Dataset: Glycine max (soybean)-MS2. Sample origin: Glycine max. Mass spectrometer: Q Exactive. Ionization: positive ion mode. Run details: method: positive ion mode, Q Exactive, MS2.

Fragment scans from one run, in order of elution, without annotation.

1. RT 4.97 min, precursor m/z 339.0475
60.056 (12), 70.066 (51), 72.081 (12), 74.072 (12), 84.045 (67), 84.081 (40), 97.065 (15), 98.976 (11), 110.072 (18), 129.102 (15), 136.076 (41), 146.060 (17), 147.044 (14), 151.039 (100), 163.039 (39), 175.118 (13), 219.076 (31), 319.066 (35)

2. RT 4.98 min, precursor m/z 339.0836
70.066 (54), 72.081 (34), 84.045 (43), 84.081 (51), 85.029 (15), 97.065 (16), 129.102 (12), 130.050 (15), 136.076 (32), 146.060 (13), 151.039 (100), 158.997 (13), 163.039 (40), 175.120 (21), 181.049 (12), 219.077 (16), 243.170 (15), 319.067 (16)

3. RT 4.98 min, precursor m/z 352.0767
70.066 (76), 84.045 (44), 110.072 (58), 136.062 (100), 136.076 (42), 146.060 (52), 151.039 (66), 158.996 (48), 177.007 (40), 186.022 (72), 191.038 (45), 213.123 (76), 232.012 (46), 242.055 (53), 269.059 (59), 272.066 (39), 282.143 (67), 287.070 (45)

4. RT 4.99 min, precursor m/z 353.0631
70.066 (5), 84.045 (4), 85.029 (5), 136.062 (22), 136.076 (8), 151.039 (5), 158.996 (5), 163.039 (100), 177.006 (4), 190.144 (6), 191.039 (8), 200.044 (5), 267.002 (5), 272.066 (6), 282.142 (9), 337.051 (7), 351.109 (10)

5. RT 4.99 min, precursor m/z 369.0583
70.066 (30), 84.045 (18), 85.029 (13), 123.044 (24), 127.087 (13), 130.050 (15), 136.076 (100), 146.060 (13), 151.039 (26), 155.081 (13), 157.109 (20), 163.039 (35), 179.034 (24), 189.057 (19), 203.053 (31), 207.069 (27), 213.124 (18), 222.044 (13)

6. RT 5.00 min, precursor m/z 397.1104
70.066 (6), 120.045 (10), 151.038 (6), 163.039 (73), 164.042 (18), 185.021 (11), 191.048 (7), 205.002 (6), 223.014 (6), 233.027 (100), 234.030 (22), 235.031 (7), 243.018 (10), 247.018 (30), 248.021 (5), 259.018 (9), 261.028 (7), 265.028 (11)

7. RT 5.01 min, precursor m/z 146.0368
58.066 (6), 71.050 (6), 72.081 (78), 75.092 (7), 84.045 (6), 84.081 (7), 85.029 (7), 89.039 (11), 91.055 (9), 99.044 (22), 112.112 (18), 117.034 (14), 118.065 (13), 119.049 (7), 122.019 (100), 124.015 (20), 128.050 (36), 129.139 (14)

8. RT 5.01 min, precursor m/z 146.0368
71.050 (8), 72.081 (71), 84.045 (5), 84.081 (6), 85.029 (7), 89.039 (10), 91.055 (9), 97.008 (7), 99.044 (23), 112.112 (18), 117.034 (11), 118.065 (12), 119.049 (7), 122.019 (100), 124.015 (18), 127.039 (6), 128.050 (31), 129.139 (12)

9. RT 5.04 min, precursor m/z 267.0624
59.032 (16), 73.047 (31), 75.027 (33), 77.042 (47), 79.022 (15), 91.058 (100), 93.037 (75), 97.102 (14), 98.976 (17), 105.073 (44), 111.117 (12), 116.986 (15), 119.089 (19), 136.062 (93), 150.991 (24), 158.996 (18), 193.002 (22), 206.981 (16)

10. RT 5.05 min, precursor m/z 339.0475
60.056 (26), 70.066 (83), 72.081 (26), 84.045 (88), 84.081 (100), 86.097 (26), 110.072 (30), 127.087 (23), 129.102 (27), 130.050 (22), 136.076 (65), 146.060 (21), 150.055 (24), 151.039 (58), 163.039 (51), 175.119 (24), 207.114 (26), 219.076 (69)

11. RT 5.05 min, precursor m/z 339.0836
60.056 (41), 62.061 (20), 70.066 (76), 72.081 (50), 84.045 (52), 84.081 (65), 85.029 (23), 97.065 (20), 120.081 (26), 136.076 (70), 147.044 (21), 150.055 (19), 151.039 (54), 163.039 (45), 179.034 (19), 207.113 (41), 219.076 (100), 322.139 (21)

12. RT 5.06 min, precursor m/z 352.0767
70.066 (64), 84.081 (41), 110.071 (37), 120.081 (100), 133.028 (44), 136.076 (40), 158.997 (70), 163.039 (35), 166.086 (61), 177.007 (49), 179.035 (72), 186.022 (45), 190.143 (41), 213.123 (50), 247.019 (39), 267.002 (35), 282.142 (52), 350.096 (37)
